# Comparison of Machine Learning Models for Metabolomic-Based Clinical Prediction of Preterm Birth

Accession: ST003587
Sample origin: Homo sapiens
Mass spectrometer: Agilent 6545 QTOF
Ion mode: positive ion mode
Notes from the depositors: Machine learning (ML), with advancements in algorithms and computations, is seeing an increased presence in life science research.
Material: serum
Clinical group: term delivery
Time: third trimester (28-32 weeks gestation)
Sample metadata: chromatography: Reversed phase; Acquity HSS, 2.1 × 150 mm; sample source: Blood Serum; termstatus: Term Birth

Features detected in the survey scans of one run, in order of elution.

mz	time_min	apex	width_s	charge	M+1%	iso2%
546.863	9.36	1.8e3	13	-	-	-
490.309	9.36	8.0e2	12	-	-	-
347.124	9.37	9.8e2	4	-	-	-
365.171	9.37	1.4e3	4	1	21	-
326.195	9.38	5.5e3	4	-	-	-
745.353	9.38	1.6e3	3	1	53	-
336.164	9.38	9.4e2	3	-	-	-
415.210	9.38	4.9e3	4	-	-	-
511.286	9.38	3.4e3	4	-	-	-
704.513	9.38	1.4e3	12	-	-	-
524.850	9.39	2.4e3	13	-	-	-
453.166	9.39	2.1e3	4	1	24	-
354.227	9.39	1.3e3	5	-	-	-
851.394	9.39	1.1e3	3	1	56	-
227.082	9.39	9.2e2	5	2	34	-
329.207	9.40	3.7e3	8	1	20	-
416.213	9.40	1.1e3	5	-	-	-
544.338	9.40	8.1e2	4	1	38	-
527.328	9.41	4.5e3	12	2	51	-
353.228	9.41	2.2e3	4	-	-	-
366.229	9.41	1.5e3	11	-	-	-
525.352	9.41	1.2e3	13	-	-	-
98.961	9.41	1.6e3	87	-	-	-
363.214	9.41	8.3e2	6	-	-	-
439.263	9.42	1.4e3	5	1	27	-
629.396	9.42	1.2e3	11	2	64	-
69.994	9.42	4.2e3	101	-	-	-
439.228	9.43	5.1e3	3	1	18	-
483.254	9.43	1.2e3	9	-	-	-
666.444	9.43	2.7e3	11	1	20	-
309.205	9.43	1.2e3	5	-	-	-
418.304	9.43	8.8e2	3	-	-	-
660.487	9.44	1.7e3	10	1	39	-
291.155	9.44	1.1e3	4	-	-	-
184.985	9.44	1.1e3	42	-	-	-
503.339	9.45	1.5e3	11	-	-	-
276.195	9.45	1.2e3	4	-	-	-
607.383	9.45	1.1e3	13	-	-	-
186.185	9.45	8.2e2	4	-	-	-
451.939	9.45	8.0e2	8	-	-	-
